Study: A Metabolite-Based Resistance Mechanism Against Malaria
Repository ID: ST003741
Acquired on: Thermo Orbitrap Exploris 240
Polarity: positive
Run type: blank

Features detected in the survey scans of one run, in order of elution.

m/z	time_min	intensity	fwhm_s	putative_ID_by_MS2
276.1436	0.78	1.5e5	4
277.1276	0.78	1.5e5	4
308.2062	0.78	1.5e5	6
322.1853	0.78	1.4e5	6
249.2056	0.78	1.3e5	4
437.1923	0.78	1.2e5	5
230.1746	0.78	1.2e5	6
276.2163	0.78	1.2e5	4
213.1482	0.78	1.2e5	6
324.2010	0.78	1.1e5	9
351.2369	0.78	1.1e5	5
281.1378	0.78	1.0e5	5
283.1898	0.78	9.9e4	6
309.2053	0.78	9.8e4	6
265.1794	0.78	9.8e4	6
258.2058	0.78	9.4e4	4
281.2105	0.78	9.0e4	6
342.2632	0.78	8.9e4	6
219.1867	0.80	3.1e6	5
293.1953	0.80	9.1e5	4	C14H29O6+
310.2218	0.80	5.7e5	6	C14H32NO6+
442.3365	0.80	5.1e5	6
354.2479	0.80	4.2e5	5	C16H36NO7+
404.2059	0.80	1.6e5	5
382.2791	0.80	1.6e5	6
286.2007	0.80	1.6e5	6
253.1794	0.80	1.5e5	5
233.1743	0.80	1.5e5	6
195.1375	0.80	1.4e5	6
344.2424	0.80	1.4e5	5
239.2001	0.80	1.3e5	4
267.1950	0.80	1.3e5	6
251.1638	0.80	1.2e5	7
258.1695	0.80	1.2e5	6
316.2475	0.80	1.2e5	6
241.1430	0.80	1.1e5	6
314.2319	0.80	1.1e5	6
242.2109	0.80	1.1e5	4
209.1532	0.80	1.0e5	8
269.1743	0.80	9.6e4	7
216.1590	0.80	9.6e4	10
223.1688	0.80	9.5e4	6
278.1592	0.80	9.3e4	6
225.1845	0.80	9.1e4	5
384.2948	0.81	1.3e6	5
228.1953	0.81	6.1e5	6	C13H26NO2+
324.2374	0.81	5.1e5	4
279.1796	0.81	5.0e5	5
235.1536	0.81	4.4e5	5	C11H23O5+
296.2062	0.81	3.7e5	7
367.2682	0.81	3.2e5	5
101.0594	0.81	2.7e5	6
340.2322	0.81	1.7e5	8	C15H34NO7+
280.2113	0.81	1.7e5	6
237.1481	0.81	1.4e5	6
302.2320	0.81	1.4e5	6
181.1219	0.81	1.3e5	5
223.1325	0.81	1.2e5	6
211.1688	0.81	1.2e5	5
281.1743	0.81	1.2e5	6
288.2164	0.81	9.1e4	6
199.1325	0.81	8.6e4	5
244.1539	0.83	4.5e5	4
214.1797	0.83	4.4e5	4
80.0493	0.83	4.2e5	9
227.1274	0.83	3.7e5	4	C12H19O4+
182.1535	0.83	2.9e5	4
99.0995	0.83	2.8e5	9
272.1851	0.83	2.1e5	5
239.1637	0.83	2.0e5	5
370.2791	0.83	1.9e5	5
197.1532	0.83	1.7e5	4
82.0649	0.83	1.6e5	6
242.1747	0.83	1.4e5	4
225.1481	0.83	1.3e5	7
221.1380	0.83	1.3e5	4
288.1800	0.83	1.2e5	6
238.1198	0.83	1.1e5	3
209.1168	0.83	1.0e5	6
253.1431	0.83	1.0e5	6
167.1063	0.83	8.9e4	5
347.1826	0.83	8.8e4	4
179.1063	0.83	8.8e4	6
330.2269	0.83	8.6e4	7
309.2266	0.84	4.2e6	5	C15H33O6+
326.2531	0.84	1.5e6	4
207.1587	0.84	5.6e5	4	C10H23O4+
249.1692	0.84	4.7e5	4
200.1641	0.84	3.6e5	4	C11H22NO2+
354.2843	0.84	3.6e5	5
231.1586	0.84	3.1e5	4
244.1903	0.84	2.8e5	5
226.1798	0.84	2.4e5	4	C13H24NO2+
331.2085	0.84	2.2e5	4
266.1958	0.84	2.1e5	5
224.1853	0.84	1.9e5	4
191.1063	0.84	1.7e5	5
318.1672	0.84	1.5e5	3
115.0751	0.84	1.4e5	6
294.1906	0.84	1.4e5	5
265.1641	0.84	1.3e5	6
252.2164	0.84	1.3e5	5
212.1641	0.84	1.2e5	9
274.2008	0.84	9.7e4	7
163.1325	0.84	9.0e4	5
251.1849	0.86	1.0e7	4
209.0934	0.86	1.4e6	4
295.2110	0.86	1.1e6	4	C14H31O6+
296.2426	0.86	9.9e5	4
273.1668	0.86	8.5e5	3
312.2376	0.86	4.9e5	4
186.1485	0.86	3.0e5	5
289.1408	0.86	1.7e5	5
356.2637	0.86	1.6e5	5
183.1376	0.86	1.5e5	6
227.1638	0.86	1.5e5	7
211.1325	0.86	1.2e5	7
340.2491	0.86	1.1e5	4
247.1536	0.86	1.1e5	5
340.2687	0.86	9.7e4	6
242.2838	0.86	8.7e4	7
237.1329	0.87	1.1e6	5	C10H21O6+
193.1067	0.87	4.9e5	4	C8H17O5+
328.1961	0.87	3.8e5	3
252.1437	0.87	2.0e5	4
356.2273	0.87	1.7e5	5
372.2222	0.87	1.6e5	4
177.0907	0.87	1.2e5	4
237.1692	0.89	1.9e6	3	C11H25O5+
298.1854	0.89	1.4e6	6	C12H28NO7+
214.2525	0.89	1.1e6	4
254.1594	0.89	1.0e6	5	C10H24NO6+
268.1750	0.89	8.3e5	4
284.1699	0.89	7.7e5	4
312.2011	0.89	5.6e5	6
358.2428	0.89	5.4e5	4
282.1906	0.89	5.3e5	6
172.1329	0.89	4.7e5	5	C9H18NO2+
281.1953	0.89	4.2e5	4
342.2116	0.89	3.9e5	6	C14H32NO8+
87.0438	0.89	3.2e5	4	C4H7O2+
210.1333	0.89	2.9e5	5
300.2891	0.89	2.7e5	4	C18H38NO2+
286.2735	0.89	2.5e5	4
268.2114	0.89	2.2e5	8
217.1430	0.89	1.8e5	4
252.1802	0.89	1.7e5	7
281.1590	0.89	1.7e5	4
198.1485	0.89	1.5e5	6
445.2875	0.89	1.5e5	5
489.3136	0.89	1.3e5	4
296.1698	0.89	1.1e5	5
511.3266	0.89	1.0e5	6
270.1906	0.90	1.5e6	3
193.1430	0.90	1.3e6	4
314.2167	0.90	1.2e6	4	C13H32NO7+
288.2891	0.90	1.0e6	4
223.1536	0.90	7.6e5	5	C10H23O5+
215.1248	0.90	7.1e5	3
253.1641	0.90	6.9e5	3
240.1437	0.90	6.8e5	3	C9H22NO6+
272.2579	0.90	5.9e5	5	C16H34NO2+
179.1274	0.90	5.1e5	3	C8H19O4+
326.2167	0.90	4.1e5	5
238.1645	0.90	3.3e5	6
224.1488	0.90	3.2e5	4
186.2212	0.90	3.0e5	4
298.2218	0.90	2.7e5	3	C13H32NO6+
267.1798	0.90	2.7e5	5
210.1695	0.90	2.5e5	5
652.4101	0.90	2.4e5	4
175.0961	0.90	2.4e5	4
117.0908	0.90	2.3e5	6
207.1223	0.90	2.0e5	6
423.2741	0.90	1.7e5	5
254.1957	0.90	1.7e5	4
401.2613	0.90	1.5e5	5
616.1752	0.90	1.3e5	6
379.2480	0.90	1.1e5	6
356.2210	0.90	8.7e4	4
195.1223	0.92	3.9e7	4
239.1485	0.92	3.8e7	4
300.2011	0.92	3.0e7	4	C12H26O7 [M+NH4]+
256.1750	0.92	1.5e7	4
344.2272	0.92	1.4e7	4
283.1746	0.92	1.1e7	4
388.2534	0.92	5.0e6	4
131.1621	0.92	3.1e6	4
529.3983	0.92	3.0e6	3
114.0911	0.92	2.8e6	5	C6H12NO+
432.2795	0.92	2.3e6	4
284.2062	0.92	2.1e6	4
261.1304	0.92	2.1e6	3
212.1489	0.92	2.1e6	4
277.1043	0.92	1.9e6	3
476.3056	0.92	1.7e6	4
209.1379	0.92	1.6e6	4
241.2032	0.92	1.3e6	3
328.2323	0.92	1.0e6	4
133.0857	0.92	9.8e5	4	C6H13O3+
